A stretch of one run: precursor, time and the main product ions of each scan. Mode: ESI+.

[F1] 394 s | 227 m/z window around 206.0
#m/z (Th);I
55.055;157
59.061;124
83.093;68
100.116;1000
101.118;62

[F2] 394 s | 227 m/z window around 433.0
#m/z (Th);I
55.055;324
83.093;76
89.066;155
100.116;401
133.086;120
210.149;156
227.176;1000
228.179;118
249.158;517
395.216;82

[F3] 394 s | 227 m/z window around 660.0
#m/z (Th);I
55.055;145
83.093;129
100.079;132
100.116;446
111.044;184
182.154;654
599.402;1000
600.405;343
621.384;376
622.387;128

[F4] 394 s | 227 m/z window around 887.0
#m/z (Th);I
80.955;143
88.984;148
91.063;60
96.925;281
98.923;89
112.896;1000
114.893;379
139.915;139
162.977;57
164.921;55

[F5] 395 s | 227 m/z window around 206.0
#m/z (Th);I
55.055;130
59.061;117
83.093;72
100.116;1000
101.118;69

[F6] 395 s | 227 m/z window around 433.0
#m/z (Th);I
55.055;346
83.093;85
89.066;142
100.116;425
133.086;116
210.149;164
227.176;1000
228.179;135
249.158;539
395.216;94

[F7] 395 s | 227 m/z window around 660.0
#m/z (Th);I
55.055;138
83.093;137
100.079;131
100.116;434
111.044;177
182.154;660
599.402;1000
600.405;350
621.384;378
622.388;131

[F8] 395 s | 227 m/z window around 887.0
#m/z (Th);I
80.955;140
88.984;172
96.925;307
98.922;113
112.896;1000
114.893;409
139.915;151
162.977;75
164.921;67
204.832;61

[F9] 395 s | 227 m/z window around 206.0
#m/z (Th);I
55.055;141
59.061;119
83.093;65
100.116;1000
101.118;62

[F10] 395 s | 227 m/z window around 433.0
#m/z (Th);I
55.055;460
83.093;116
89.066;124
100.116;596
133.086;105
210.149;172
227.176;1000
228.179;133
249.158;537
395.216;96

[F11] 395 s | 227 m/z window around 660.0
#m/z (Th);I
55.055;114
83.093;114
100.079;112
100.116;388
111.044;153
182.154;574
599.402;1000
600.405;348
621.384;383
622.387;128

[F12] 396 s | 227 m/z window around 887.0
#m/z (Th);I
80.955;130
88.984;154
91.063;67
94.934;60
96.925;302
98.923;89
112.896;1000
114.893;469
139.915;145
237.080;63

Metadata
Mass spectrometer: Q Exactive HF-X
Run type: blank
Method: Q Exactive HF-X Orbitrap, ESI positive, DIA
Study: MCOH LC-Orbitrap HRMS ESI+ POC Dataset
